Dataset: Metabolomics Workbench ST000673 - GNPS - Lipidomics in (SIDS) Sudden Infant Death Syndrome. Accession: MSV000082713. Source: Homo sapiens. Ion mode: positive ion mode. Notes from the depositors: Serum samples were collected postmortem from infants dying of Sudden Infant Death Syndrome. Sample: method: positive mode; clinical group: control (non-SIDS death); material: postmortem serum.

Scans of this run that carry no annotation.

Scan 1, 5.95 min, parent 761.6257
|mass/charge|Abundance|
|:---|:---|
|703.5744|999|
|761.6270|214|
|184.0734|212|

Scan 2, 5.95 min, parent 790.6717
|mass/charge|Abundance|
|:---|:---|
|703.5770|999|
|369.3516|773|
|184.0729|333|
|404.3887|251|
|605.5381|187|
|649.5091|177|
|604.5338|56|
|732.5469|25|
|386.3839|24|
|603.5187|24|

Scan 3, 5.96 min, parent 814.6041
|mass/charge|Abundance|
|:---|:---|
|756.5533|999|
|629.5404|508|
|184.0716|128|
|628.5358|80|
|627.5353|61|
|755.4461|41|
|673.5068|34|
|341.2981|28|
|631.4726|27|
|544.3273|24|

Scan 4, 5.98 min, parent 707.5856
|mass/charge|Abundance|
|:---|:---|
|707.5845|999|
|184.0727|155|
|186.0774|104|
|185.0761|92|
|187.0804|30|
|689.5748|13|
|188.0817|5|

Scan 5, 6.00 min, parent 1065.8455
|mass/charge|Abundance|
|:---|:---|
|703.5723|999|
|1065.8406|763|
|725.5544|690|
|184.0729|159|
|666.4790|124|
|704.5742|101|
|726.5536|77|
|542.4905|43|
|714.5520|22|
|806.0873|19|

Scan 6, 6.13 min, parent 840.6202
|mass/charge|Abundance|
|:---|:---|
|782.5674|999|
|840.6150|285|
|184.0728|113|
|655.5585|27|

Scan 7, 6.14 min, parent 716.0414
|mass/charge|Abundance|
|:---|:---|
|706.5297|999|
|703.5753|671|
|184.0741|664|
|707.5378|409|
|666.4814|399|
|716.0428|398|
|706.5598|202|
|707.5568|196|
|542.5024|150|
|545.4636|129|

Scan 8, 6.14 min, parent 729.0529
|mass/charge|Abundance|
|:---|:---|
|184.0735|999|
|670.4495|116|
|669.4468|70|
|546.4601|64|
|545.4548|48|
|524.4785|38|
|711.5851|34|
|146.9808|34|
|706.5372|34|
|523.4741|32|

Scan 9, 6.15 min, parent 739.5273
|mass/charge|Abundance|
|:---|:---|
|739.5260|999|
|728.5170|116|
|726.5552|84|
|680.4930|73|
|725.5539|71|
|692.5047|68|
|727.5642|61|
|568.5140|47|
|556.5110|33|
|706.5337|28|

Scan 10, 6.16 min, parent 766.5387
|mass/charge|Abundance|
|:---|:---|
|766.5366|999|
|708.5446|275|
|581.5436|141|
|728.5217|133|
|707.4612|85|
|583.4677|67|
|184.0726|65|
|707.5337|40|
|625.5128|27|
|580.5345|25|

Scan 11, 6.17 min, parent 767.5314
|mass/charge|Abundance|
|:---|:---|
|767.5428|999|
|728.5234|163|
|706.5338|124|
|708.4658|123|
|184.0730|95|
|709.5483|84|
|729.5207|73|
|584.4712|54|
|582.5507|52|
|730.5300|31|

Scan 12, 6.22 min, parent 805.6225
|mass/charge|Abundance|
|:---|:---|
|805.6172|999|
|184.0732|251|
|782.5693|70|
|746.4796|46|
|622.4844|38|
|732.5503|27|
|706.5279|26|
|621.4807|15|
|787.6076|14|
|745.4818|13|
